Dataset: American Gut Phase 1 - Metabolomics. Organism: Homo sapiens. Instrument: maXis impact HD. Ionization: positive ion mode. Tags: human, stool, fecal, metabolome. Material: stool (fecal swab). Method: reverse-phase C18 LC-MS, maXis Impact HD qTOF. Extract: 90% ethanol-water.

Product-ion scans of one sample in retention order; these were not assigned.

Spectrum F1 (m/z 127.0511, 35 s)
over 33%:
127.0504
8 to 33%:
84.9596,102.9698,116.9705,84.0405
up to 8%:
122.9700

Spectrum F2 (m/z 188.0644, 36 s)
over 33%:
135.9444,181.9468,170.0830,141.9635,159.0085,136.9514,146.9583,152.9832,97.9666,164.9209
8 to 33%:
84.9592,163.9637

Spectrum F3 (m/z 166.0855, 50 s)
over 33%:
120.0823
8 to 33%:
166.0816,84.9560,131.0470,105.0637
up to 8%:
125.9907,123.0467

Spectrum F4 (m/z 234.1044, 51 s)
over 33%:
234.1054,123.0426
8 to 33%:
147.0431,188.0840,124.0710,149.0096,164.0691,146.0662,177.0191,210.9686,163.0248,157.9934,163.9671,84.9583,174.0497,212.9567,194.9531,216.0716

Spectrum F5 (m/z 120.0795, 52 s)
over 33%:
120.0798
up to 8%:
96.9954,97.9939,118.0859

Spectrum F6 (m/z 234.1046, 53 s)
over 33%:
234.1071,123.0419,207.0524
8 to 33%:
197.0872,174.0586,221.0157,123.0619,146.0582,187.0036,215.0897,124.0479,209.0227,173.0526,216.0734,189.0155,164.1094,151.9868,189.0433,199.0691,191.0816,190.0708

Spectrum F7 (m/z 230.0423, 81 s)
over 33%:
230.0441,192.1888,132.9638,185.1000,183.9150,163.9349

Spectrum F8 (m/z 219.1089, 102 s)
over 33%:
217.1046,219.1062
8 to 33%:
195.0284,209.9450,74.9342,175.9844,137.0620,202.0358

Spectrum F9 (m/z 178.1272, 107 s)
over 33%:
119.0522,128.9506,126.0457
8 to 33%:
158.9621,84.9580,149.0108,148.9871,114.9720,145.9396,140.9647

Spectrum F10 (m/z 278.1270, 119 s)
over 33%:
259.1156
8 to 33%:
213.9200,130.9402,127.0030,233.1448,257.7992,231.9309
up to 8%:
236.9373,233.0019,117.9691,155.0496,173.0200,191.0730,234.0597,216.0892,216.9643,259.2035,261.0480,274.9222

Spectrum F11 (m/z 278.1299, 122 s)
over 33%:
259.1152,278.1287,191.0861
8 to 33%:
172.0921,260.1112,212.9893,235.0584,241.0133,145.9765,256.0464,194.0906,207.0179,77.0395,141.1025,192.0803,232.9339,194.9786,245.1452,162.0083,276.1226,258.7670

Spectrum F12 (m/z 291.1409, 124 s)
over 33%:
291.1413
8 to 33%:
289.0880,273.0908,182.0346,227.7830
up to 8%:
213.0789,132.0816,219.1091,289.1181,155.9724,268.9008,152.9519,222.0555,227.1996,244.9354,289.1799,289.1447,235.0030,260.0696,244.1241

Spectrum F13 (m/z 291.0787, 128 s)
over 33%:
291.0813,289.0895
8 to 33%:
176.9854,289.1684,222.0797
up to 8%:
93.0674,207.0577,280.8803,223.0262,227.1955,270.9261,275.0961,179.0009,227.1019,203.0607,249.0318,176.8960,231.0812,262.0231,116.9611,232.1215,160.0991

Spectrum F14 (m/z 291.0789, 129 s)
over 33%:
289.0898,291.0793
8 to 33%:
289.1622,204.0103
up to 8%:
242.0667,223.0274,231.0791,159.0329,178.9570,116.9611,229.0436,160.0229,166.0830,272.1125,203.0602,221.0678,145.0147,245.1333,124.0869,195.1697,247.0958,232.0923

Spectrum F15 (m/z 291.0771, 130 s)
over 33%:
289.0866
8 to 33%:
231.0834
up to 8%:
186.0628,272.1126,232.9561,219.0432,265.0382,221.0597,228.2018,247.0832,233.0878,251.0885,184.1196,122.0348,177.0475,180.1147,249.0456,172.0761

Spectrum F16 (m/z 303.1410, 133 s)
over 33%:
303.1420
8 to 33%:
283.2584,292.6774,171.1048,125.9956
up to 8%:
97.0989,287.1931,292.0203,147.1148,200.9978,154.1551,217.0950,236.1035,247.1217

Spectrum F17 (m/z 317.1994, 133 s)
over 33%:
87.0437,263.1517,175.0976
8 to 33%:
281.1529,131.0693,157.0899,315.1595,264.1531
up to 8%:
176.0865,124.0889,244.1360,219.1175,210.1178,169.0627,262.0939,271.0270,271.1628,287.0898,177.1138,233.0640,272.1735,249.0373

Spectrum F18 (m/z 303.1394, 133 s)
over 33%:
303.1427
up to 8%:
196.9485,190.9677,178.8826,138.9057,288.8669,194.9313,123.0775,219.0006,287.1793,81.0689,182.1227,178.1123,245.0694

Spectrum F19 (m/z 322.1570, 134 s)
over 33%:
303.1414,322.1551
8 to 33%:
304.1448
up to 8%:
136.0733,305.1460,145.0009

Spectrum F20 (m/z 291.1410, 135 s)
over 33%:
291.1373,259.1172
8 to 33%:
147.0805,204.9786,132.8978,248.1001
up to 8%:
289.1057,162.9625,240.9938,166.0995,289.0741,151.0153,172.9628,285.0681,264.0095

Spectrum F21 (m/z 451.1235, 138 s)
over 33%:
451.1227
8 to 33%:
331.1713,449.1474,239.1365,327.1327
up to 8%:
113.0603,210.0434,239.0890,228.9838,287.1593,341.2326,178.0826,281.0956,440.6741,132.9680,373.1760,414.9880,298.0299,335.9978,221.0766,142.9359,245.1089

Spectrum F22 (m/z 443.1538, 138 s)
over 33%:
443.1529,349.1842
8 to 33%:
350.1851,349.0170,425.2240,280.0166,280.8979,439.0144,217.1117,241.2293,379.1884,322.9286
up to 8%:
367.4514,89.0600,319.0697,398.9926,384.9901,365.1525,380.2191,194.0740,251.0871,345.1151

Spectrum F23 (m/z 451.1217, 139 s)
over 33%:
451.1220
up to 8%:
449.1426,169.0022,305.0873,331.1713,177.0006,409.0543,357.9591,159.9947,435.2084,303.9441,263.9901,341.1961,433.0191,371.1607,380.9595,207.9322,238.0263,161.0946,243.0511,333.0844,424.1298

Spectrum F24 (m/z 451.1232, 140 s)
over 33%:
451.1254
8 to 33%:
449.2408,349.0842,427.8903
up to 8%:
349.0585,274.9148,434.0995,449.1358,283.0970,330.7263,169.0113,332.1695,406.0621,407.1154,431.2306,331.1654,354.0827,200.9886,321.1234,334.9644,363.9867,416.8817

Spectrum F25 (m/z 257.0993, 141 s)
over 33%:
257.1010
8 to 33%:
239.1424,151.0992
up to 8%:
201.9271,217.0590,140.0673,161.0600,147.0107,234.9520

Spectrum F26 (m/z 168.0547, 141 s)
over 33%:
168.0548
8 to 33%:
148.0566,139.0538,126.0433
up to 8%:
134.9758,134.0285,155.0487,139.9827,138.9999,138.0315,133.0338,116.9745,79.0512,113.0357,143.9963,153.0101,162.0054,163.0285,92.0245,125.9868,103.0367,145.8787

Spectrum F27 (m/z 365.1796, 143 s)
over 33%:
365.1780
8 to 33%:
347.1693,321.1179,363.1644
up to 8%:
348.1692,251.0819,271.1474,277.1009,157.0054,341.9066,279.0719,274.1615,233.0661,271.9510,319.1955,137.0573,211.0496,237.0404,246.0816,289.0482,322.9974,325.1494

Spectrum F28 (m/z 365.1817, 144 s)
over 33%:
365.1802
8 to 33%:
347.1700,363.1615,348.1711
up to 8%:
176.0702,264.8739,292.0737,101.0596,192.8750,363.6749,156.9997,216.9326,331.9894,310.0931,243.0146,293.0537,294.9324,278.0996,292.0313,357.9013,233.0693,301.8072

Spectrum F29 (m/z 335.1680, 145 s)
over 33%:
335.1678,303.1420
8 to 33%:
333.1127
up to 8%:
305.1455,289.0110,195.1367,333.2850,259.1094,164.0748,327.9457,170.0770,271.1680,140.9997,318.9533,192.9895,319.0675,217.1108,333.1617,319.2826,306.1271,331.1966,304.1342

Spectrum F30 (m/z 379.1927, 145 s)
over 33%:
379.1969
8 to 33%:
361.1442,377.2076,377.1440,362.1501
up to 8%:
214.7772,291.0864,166.9341,179.0716,360.8847,180.9990,135.0329,171.0982,248.9132,197.0832,334.0678,339.0542,291.1737,293.0383,313.2076,322.8097,194.9850

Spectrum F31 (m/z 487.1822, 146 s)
over 33%:
393.2119,487.1782
8 to 33%:
394.2084,207.0539,391.1657,393.1516,303.1156,408.1801,423.1824
up to 8%:
126.0607,133.1017,190.9700,331.1317,346.1544,396.1738,145.0149,349.1799,382.0091,145.0999,405.1914,226.9667,297.0479

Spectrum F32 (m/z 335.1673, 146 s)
over 33%:
335.1681
8 to 33%:
303.1413
up to 8%:
293.0125,291.1198,113.9623,333.1699,269.0891,283.0394,164.0708,176.9292,231.0684,163.0230,203.9701,309.8706,304.1600,186.9884,190.1072,259.0213,121.0633,319.2856

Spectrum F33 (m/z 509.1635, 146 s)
over 33%:
509.1625
up to 8%:
239.0827,271.8517,191.0919,507.1413,385.0365,317.0857,344.0832,486.3105,123.0205,189.8190,224.9835,404.3999,151.0306,154.9803,181.0547,287.1479,330.1026,315.1223,493.1750,149.1289,298.9357

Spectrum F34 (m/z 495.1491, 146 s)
over 33%:
495.1485
up to 8%:
493.1684,375.1966,343.7206,419.1122,271.0575,351.0842,213.0726,480.2005,176.0777,334.1651,311.0909,134.1017,212.1358,142.0607,287.1536,492.3017,475.1556,358.0380,369.1382,446.1383,107.0873

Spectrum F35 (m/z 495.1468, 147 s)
over 33%:
495.1476
up to 8%:
493.1389,184.0691,287.1449,375.1932,206.0811,268.9990,459.9551,415.1915,440.1538,315.0975,195.0592,332.9422,184.9420,354.1688,327.1304,351.1946,297.0786,432.9716,444.8021,133.0884,293.1097

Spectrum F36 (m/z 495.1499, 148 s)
over 33%:
495.1487
8 to 33%:
375.1986,493.1663
up to 8%:
488.1944,388.1364,475.8104,199.1111,301.1517,456.2891,133.0889,456.2091,388.9818,177.0171,223.1389,242.9721,341.1578,247.1294,309.1354,405.0836,253.0135,368.1814,376.2012

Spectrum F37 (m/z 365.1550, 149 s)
over 33%:
363.1631,365.1581
up to 8%:
319.1332,187.0573,251.0790,215.1184,330.9022,233.0701

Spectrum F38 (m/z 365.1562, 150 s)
over 33%:
365.1563,363.1617
up to 8%:
305.1580

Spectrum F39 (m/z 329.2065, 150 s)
over 33%:
89.0593,133.0853,327.2007,177.1123
8 to 33%:
134.0896,283.1773
up to 8%:
221.1385,90.0633,239.1476,178.1159,87.0436,329.2076,107.0710,195.1221

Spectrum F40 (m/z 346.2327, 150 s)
over 33%:
327.2013,133.0854,89.0592
8 to 33%:
328.2042,177.1119
up to 8%:
344.2276,221.1382,329.2060,183.0773,283.1740,134.0890,178.1140,239.1486

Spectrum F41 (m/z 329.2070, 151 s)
over 33%:
89.0592,133.0856,327.2013,177.1118
8 to 33%:
134.0892
up to 8%:
90.0626,239.1490,283.1743,329.2062,221.1389,178.1143

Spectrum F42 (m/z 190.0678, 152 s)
over 33%:
190.0670,161.0667
8 to 33%:
139.0524,126.0442
up to 8%:
125.0397,167.1052,138.0268,163.0276,147.0391,155.0483,145.0223,154.0726

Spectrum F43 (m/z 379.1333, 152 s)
over 33%:
377.1418,379.1347
8 to 33%:
319.1385
up to 8%:
251.0788,377.0999,321.1200,331.1385,320.1423,292.1128,233.0708,277.0901,247.0892,207.0482

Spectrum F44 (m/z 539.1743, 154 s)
over 33%:
539.1741
8 to 33%:
419.2276
up to 8%:
420.2343,437.2365,537.1957,321.1507,361.9947,464.5063,422.9747,526.2553,438.2518,439.2375,480.3265,166.0607,398.7444,536.1368,537.1406,89.0589,275.1403,91.0501,207.1456,294.0011

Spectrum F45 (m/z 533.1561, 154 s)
over 33%:
437.2339
8 to 33%:
533.1557,438.2384
up to 8%:
145.0133,531.2029,251.0751,453.2003,439.2441,225.0446,454.2445,365.1507,451.2038,295.1880,207.0892,468.2253,438.2003,410.1112,513.0950,163.0268,225.0641,264.0096,497.1995

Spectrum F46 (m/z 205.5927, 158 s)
over 33%:
183.0767,161.0638,163.0273
8 to 33%:
139.0515,148.0572,145.0178,189.0467,126.0435,181.0373
up to 8%:
160.0628,140.0550,174.0699,89.0574,161.0136,167.0185,117.0212,124.9908,152.0577

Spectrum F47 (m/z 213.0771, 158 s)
over 33%:
213.0778,138.0355
8 to 33%:
179.0007,183.0777,159.0468,139.0551,144.0014,160.0444,128.0256,205.0133,202.1199,182.0583,89.0594,203.0548,195.1039,147.0217,170.9941,210.9515
up to 8%:
158.9990,102.9689,134.0267,173.9993

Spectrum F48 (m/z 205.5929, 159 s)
over 33%:
183.0802,161.0661
8 to 33%:
139.0525,189.0415,126.0421,148.0552,163.0266,152.0629,172.0015,145.0165
up to 8%:
140.0481,147.0122,117.0396,184.0755,164.0365,149.0259,159.9697,89.0574,103.0395,133.0895,181.0404,151.1094

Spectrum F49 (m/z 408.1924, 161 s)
over 33%:
408.1905,349.1840
8 to 33%:
350.1895

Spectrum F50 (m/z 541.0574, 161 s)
over 33%:
271.0322,156.0108
8 to 33%:
272.0328,273.0272
up to 8%:
157.0137,158.0092

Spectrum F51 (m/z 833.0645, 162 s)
over 33%:
293.0144
8 to 33%:
563.0369,295.0096,294.0143
up to 8%:
311.0230,564.0430,565.0361

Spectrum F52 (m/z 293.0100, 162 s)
over 33%:
293.0128,291.1486
up to 8%:
261.0953,224.0767,230.1204,206.7691,187.0959,191.0891,243.0891,114.9491,232.0909,251.0633,196.1250,230.1025,259.0887,276.1673,278.1351,257.1023,283.1110,291.1146,156.0045

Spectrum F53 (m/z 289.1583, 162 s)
over 33%:
289.1607
8 to 33%:
156.0110,167.0696,189.0400,210.9932,251.0947,265.0889,219.9965
up to 8%:
128.0481,243.0193,275.1093,287.1792,149.1285,193.1303,230.0285,99.9846,144.9487,162.1310,242.9263,280.0292,143.0110

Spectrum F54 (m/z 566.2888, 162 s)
over 33%:
293.0141,549.2836
8 to 33%:
294.0187,295.0089,486.0009,135.0238,327.2008,275.1071
up to 8%:
179.0462,487.2831,509.0953,432.0725,296.0161,368.0247,289.0119,481.2618,271.1169,297.1293,311.0271,406.8828,484.0679,490.9635

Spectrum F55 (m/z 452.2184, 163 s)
over 33%:
452.2192
8 to 33%:
407.1870
up to 8%:
225.0930,349.1859,385.4233,145.1038,292.9116,450.2233,250.9193,414.6503,311.1119,314.9756,321.1189,410.1020,273.0043,204.9390,303.9842,358.9707,251.0637,288.1052,279.0397,444.0400

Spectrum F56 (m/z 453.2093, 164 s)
over 33%:
453.2094,451.2142
up to 8%:
414.1429,231.0811

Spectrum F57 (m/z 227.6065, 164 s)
over 33%:
205.0926,183.0784,207.0547,163.0271,161.0675
8 to 33%:
189.0431,145.0180,126.0437,139.0509,148.0546,181.0357,225.0615
up to 8%:
100.9913,163.9421,136.9524,186.9604,190.0487,119.9514,195.0547,184.9706

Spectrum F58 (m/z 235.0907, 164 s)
over 33%:
235.0906
8 to 33%:
147.0398,182.0600,138.0313,213.0752,160.9903,204.0670,160.0438
up to 8%:
205.0131,115.8984,118.0942,152.0529,159.0490,190.0719,132.9584,176.0574,89.0526,143.0841,179.0017,191.0677,202.9990,134.9751

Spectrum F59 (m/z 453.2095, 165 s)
over 33%:
451.2152,453.2094
8 to 33%:
393.2099
up to 8%:
394.2138

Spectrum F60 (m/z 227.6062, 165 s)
over 33%:
205.0911,161.0662,207.0542,183.0797,163.0282
8 to 33%:
189.0481,145.0179,174.0716,139.0507,181.0375,119.0014,126.0461
up to 8%:
225.0661,95.0915,89.0595,111.0245,143.0047,204.1184,206.9784,208.1358,147.0480,196.0826

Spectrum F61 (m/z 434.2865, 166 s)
over 33%:
415.2533,133.0854,89.0593
8 to 33%:
432.2804,416.2570,177.1119
up to 8%:
221.1388,417.2590,327.2018,371.2251,178.1148,134.0894,265.1632

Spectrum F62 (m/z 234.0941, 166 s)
over 33%:
234.0936,183.0822
8 to 33%:
205.0900,161.0647,138.0338,168.0518,146.0407,189.0430,203.0195,203.0755,206.0934,163.0264
up to 8%:
139.0471,177.0440,146.0129,182.0621,160.0457,89.0628,121.1013,145.0210,174.0701,193.1055

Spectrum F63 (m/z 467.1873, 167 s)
over 33%:
465.1940,467.1852
up to 8%:
407.1797,408.1886,349.1886,251.0772,379.1626
